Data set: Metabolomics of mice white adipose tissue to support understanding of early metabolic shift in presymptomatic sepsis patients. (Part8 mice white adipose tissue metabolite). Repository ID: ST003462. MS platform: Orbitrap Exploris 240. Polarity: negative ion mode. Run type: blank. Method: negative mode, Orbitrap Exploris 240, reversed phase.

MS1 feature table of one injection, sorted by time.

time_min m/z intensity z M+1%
8.19 439.837 2.6e4 - -
8.20 470.838 8.0e4 - -
8.20 601.762 7.7e4 - -
8.20 439.889 5.7e4 - -
8.20 586.818 5.7e4 - -
8.20 530.792 4.7e4 - -
8.20 295.137 4.5e4 - -
8.22 346.864 4.2e4 - -
8.22 133.904 3.6e4 - -
8.22 318.872 2.3e4 - -
8.23 688.752 6.5e4 - -
8.23 219.845 4.8e4 - -
8.23 242.082 4.4e4 - -
8.23 189.940 3.1e4 - -
8.23 187.873 3.0e4 - -
8.23 357.922 3.0e4 - -
8.23 136.906 2.6e4 - -
8.23 494.816 2.5e4 - -
8.23 157.863 2.5e4 - -
8.24 293.885 1.0e5 - -
8.24 146.931 8.0e4 - -
8.24 88.933 6.2e4 - -
8.24 237.930 5.6e4 - -
8.24 163.978 5.6e4 - -
8.24 327.831 4.8e4 - -
8.24 672.780 4.3e4 - -
8.24 602.765 3.8e4 - -
8.24 176.949 3.6e4 - -
8.24 616.768 3.3e4 - -
8.24 305.870 3.2e4 - -
8.24 437.221 3.1e4 - -
8.24 407.879 3.1e4 - -
8.24 132.923 2.8e4 - -
8.24 182.902 2.6e4 - -
8.24 690.694 2.5e4 - -
8.24 299.824 2.4e4 - -
8.25 589.762 5.7e4 - -
8.25 450.843 2.3e4 - -
8.26 178.904 3.7e4 - -
8.26 617.767 3.1e4 - -
8.26 388.890 2.6e4 - -
8.27 220.896 9.4e4 - -
8.27 465.787 5.4e4 - -
8.27 324.835 5.4e4 - -
8.27 393.894 5.2e4 - -
8.27 738.767 4.5e4 - -
8.27 348.839 3.2e4 - -
8.27 203.074 2.9e4 - -
8.27 147.942 2.8e4 - -
8.27 166.994 2.7e4 - -
8.27 173.876 2.7e4 - -
8.27 557.813 2.6e4 - -
8.28 451.966 1.0e5 - -
8.28 437.944 1.0e5 - -
8.28 792.690 9.3e4 - -
8.28 312.851 8.1e4 - -
8.28 316.875 8.0e4 - -
8.28 102.934 7.7e4 - -
8.28 502.008 7.6e4 - -
8.28 474.992 6.6e4 - -
8.28 439.940 6.0e4 - -
8.28 310.857 5.4e4 - -
8.28 308.864 4.1e4 - -
8.28 312.172 3.8e4 - -
8.28 517.780 3.8e4 - -
8.28 288.936 3.5e4 - -
8.28 159.008 3.1e4 - -
8.28 475.834 2.6e4 - -
8.28 89.941 2.5e4 - -
8.29 378.918 1.1e5 - -
8.29 533.774 8.5e4 - -
8.29 747.692 5.5e4 - -
8.29 654.805 3.8e4 - -
8.29 679.705 3.4e4 - -
8.29 414.851 3.3e4 - -
8.29 130.984 3.2e4 - -
8.29 515.823 3.2e4 - -
8.29 395.891 2.7e4 - -
8.29 256.920 2.6e4 - -
8.29 265.877 2.3e4 - -
8.30 384.935 5.4e4 - -
8.30 534.781 5.2e4 - -
8.30 238.858 4.5e4 - -
8.30 355.849 3.2e4 - -
8.30 302.874 3.0e4 - -
8.31 162.893 1.0e5 - -
8.31 271.893 7.5e4 - -
8.31 292.869 4.7e4 - -
8.31 142.929 3.7e4 - -
8.31 131.944 3.6e4 - -
8.31 330.899 2.9e4 - -
8.32 592.837 7.8e4 - -
8.32 622.761 7.1e4 - -
8.32 690.750 3.6e4 - -
8.32 218.952 3.3e4 - -
8.32 306.908 3.2e4 - -
8.32 266.896 2.9e4 - -
8.32 119.033 2.6e4 - -
8.32 275.879 2.3e4 - -
8.34 556.764 4.9e4 - -
8.34 480.811 4.8e4 - -
8.34 143.932 4.2e4 - -
8.34 186.888 3.9e4 - -
8.34 182.902 3.9e4 - -
8.34 673.743 2.7e4 - -
8.35 180.906 7.9e4 - -
8.35 362.941 5.4e4 - -
8.35 171.879 4.3e4 - -
8.35 93.909 4.3e4 - -
8.35 186.114 2.8e4 - -
8.35 148.939 2.7e4 - -
8.36 205.014 7.3e4 - -
8.36 411.881 7.2e4 - -
8.36 440.886 7.2e4 - -
8.36 210.867 6.9e4 - -
8.36 194.924 6.0e4 - -
8.36 136.902 5.9e4 - -
8.36 678.797 3.8e4 - -
8.36 556.720 3.7e4 - -
8.36 576.862 3.5e4 - -
8.36 390.872 3.5e4 - -
8.36 522.776 3.1e4 - -
8.36 274.960 2.8e4 - -
8.36 128.871 2.6e4 - -
8.36 464.880 2.4e4 - -
8.37 462.805 9.9e4 - -
8.37 542.822 9.2e4 - -
8.37 172.894 6.3e4 - -
8.37 102.933 6.1e4 - -
8.37 536.805 6.0e4 - -
8.37 478.777 5.5e4 - -
8.37 206.855 5.4e4 - -
8.37 657.749 4.0e4 - -
8.37 204.897 3.6e4 - -
8.37 488.808 3.3e4 - -
8.37 159.008 3.2e4 - -
8.37 134.988 2.9e4 - -
8.37 141.868 2.7e4 - -
8.37 105.017 2.7e4 - -
8.37 341.804 2.5e4 - -
8.37 493.820 2.3e4 - -
8.38 129.976 9.5e4 - -
8.38 508.874 5.0e4 - -
8.38 117.000 3.1e4 - -
8.39 170.910 1.1e5 - -
8.39 106.944 4.8e4 - -
8.39 604.792 4.4e4 - -
8.39 231.871 4.0e4 - -
8.39 624.707 3.8e4 - -
8.39 147.942 3.3e4 - -
8.39 477.778 2.9e4 - -
8.39 240.855 2.8e4 - -
8.39 174.865 2.5e4 - -
8.40 223.901 1.1e5 - -
8.40 131.951 1.1e5 - -
8.40 242.887 9.7e4 - -
8.40 122.894 9.2e4 - -
8.40 310.931 9.0e4 - -
8.40 529.802 8.2e4 - -
8.40 175.962 7.6e4 - -
8.40 175.910 7.6e4 - -
8.40 207.968 6.7e4 - -
8.40 338.874 6.6e4 - -
8.40 197.902 6.4e4 - -
8.40 190.934 6.1e4 - -
8.40 176.949 4.7e4 - -
8.40 175.942 4.5e4 - -
8.40 132.923 4.0e4 - -
8.40 515.822 2.8e4 - -
8.40 630.764 2.4e4 - -
8.42 151.884 7.6e4 - -
8.42 294.954 5.5e4 - -
8.42 324.908 5.0e4 - -
8.42 860.678 3.4e4 - -
8.42 89.941 3.0e4 - -
8.42 179.903 2.8e4 - -
8.43 286.051 7.8e4 - -
8.43 204.018 5.3e4 - -
8.43 102.957 4.0e4 - -
8.43 224.909 3.8e4 - -
8.43 248.922 3.5e4 - -
8.43 305.910 3.3e4 - -
8.43 417.850 3.3e4 - -
8.43 218.868 2.8e4 - -
8.43 191.946 2.6e4 - -
8.43 180.919 2.4e4 - -
8.43 201.911 2.3e4 - -
8.45 130.936 1.0e5 - -
8.45 212.911 9.3e4 - -
8.45 145.923 8.5e4 - -
8.45 200.859 8.1e4 - -
8.45 486.786 5.8e4 - -
8.45 593.796 5.7e4 - -
8.45 103.920 4.6e4 - -
8.45 497.849 4.3e4 - -
8.45 241.914 4.2e4 - -
8.45 406.862 4.2e4 - -
8.45 192.890 4.0e4 - -
8.45 284.878 3.9e4 - -
8.45 285.853 3.5e4 - -
